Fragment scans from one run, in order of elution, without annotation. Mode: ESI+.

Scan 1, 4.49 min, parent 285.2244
up to 10% at m/z 100.111, 114.091, 121.083, 128.106, 149.062, 163.095, 167.089, 177.066, 190.087, 192.093, 193.096, 220.088, 228.159.
10 to 40% at m/z 162.091, 208.097, 221.092.
over 40% at m/z 120.080, 166.086.

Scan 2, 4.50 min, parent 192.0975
up to 10% at m/z 106.040, 107.050, 116.060, 118.066, 121.082, 131.049, 133.087, 137.107, 145.084, 150.091.
10 to 40% at m/z 115.053, 117.069, 136.039, 144.081, 163.087, 164.106.
over 40% at m/z 103.054, 120.080.

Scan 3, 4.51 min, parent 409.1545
up to 10% at m/z 120.079, 121.082, 128.106, 142.087, 158.117, 162.091, 166.085, 197.093, 213.160, 245.132, 303.095, 321.104, 344.285, 405.164, 406.166.
10 to 40% at m/z 114.090, 343.281.
over 40% at m/z 409.158.

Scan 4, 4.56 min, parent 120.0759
up to 10% at m/z 101.038, 102.044, 102.066, 104.055, 107.093, 117.058.
10 to 40% at m/z 95.048, 105.044, 106.047, 118.063, 120.079.
over 40% at m/z 103.053.

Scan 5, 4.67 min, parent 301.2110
up to 10% at m/z 100.111, 131.048, 164.089, 199.179, 227.176, 230.198, 245.142, 286.145.
10 to 40% at m/z 118.068, 121.075, 142.086, 182.100, 262.169, 298.155, 299.158.
over 40% at m/z 114.091, 163.087, 181.097.

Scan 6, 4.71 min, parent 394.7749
up to 10% at m/z 227.176, 301.259, 377.269.
10 to 40% at m/z 266.186, 296.197, 313.752, 327.247, 352.757, 376.768, 379.271, 385.773, 386.276, 394.778.
over 40% at m/z 114.090, 142.086, 185.165, 213.160, 326.244.

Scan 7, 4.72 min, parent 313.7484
up to 10% at m/z 100.074, 115.094, 143.089, 150.129, 171.149, 189.179, 196.133, 199.180, 214.163, 220.168, 227.175, 301.260, 313.752.
10 to 40% at m/z 185.165, 188.176, 213.160.
over 40% at m/z 114.091, 142.086.

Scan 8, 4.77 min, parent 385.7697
up to 10% at m/z 101.059, 107.069, 129.054, 150.074, 174.084, 194.101, 213.102, 218.110, 235.118.
10 to 40% at m/z 111.043, 155.070, 255.134, 259.108, 365.171.
over 40% at m/z 149.070, 173.081, 193.097, 217.107.

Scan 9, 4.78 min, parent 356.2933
10 to 40% at m/z 100.111, 166.086, 169.133, 185.165, 197.129, 213.161, 230.197, 261.127, 310.212, 311.225, 314.254, 326.246, 327.249.
over 40% at m/z 114.091, 142.086, 313.751, 326.747, 343.282.

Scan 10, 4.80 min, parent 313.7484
up to 10% at m/z 110.070, 115.094, 128.107, 143.089, 150.130, 171.149, 189.179, 196.133, 214.163, 220.168.
10 to 40% at m/z 185.165, 188.176, 213.160, 227.176, 301.259, 313.752.
over 40% at m/z 114.090, 142.086.

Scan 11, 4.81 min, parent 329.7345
up to 10% at m/z 104.052, 115.094, 143.089, 158.100, 169.134, 171.149, 218.140, 227.175, 236.154, 246.135, 301.260.
10 to 40% at m/z 188.176, 196.133, 217.137, 329.738.
over 40% at m/z 114.091, 142.086, 245.132.

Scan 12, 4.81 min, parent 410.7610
up to 10% at m/z 169.133, 329.739.
10 to 40% at m/z 213.160, 266.187, 296.197, 359.219, 368.744, 379.270, 392.754, 393.256, 401.759, 402.261, 410.765.
over 40% at m/z 114.090, 142.086, 217.137, 245.132, 358.216.

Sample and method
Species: Photorhabdus or Xenorhabdus
Instrument: impact
Preparation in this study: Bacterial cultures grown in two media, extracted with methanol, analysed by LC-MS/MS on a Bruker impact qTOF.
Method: Bruker impact qTOF LC-MS/MS
Extract: methanol
Material: bacterial culture extract
Project: PhotoXeno Thai screen
Accession: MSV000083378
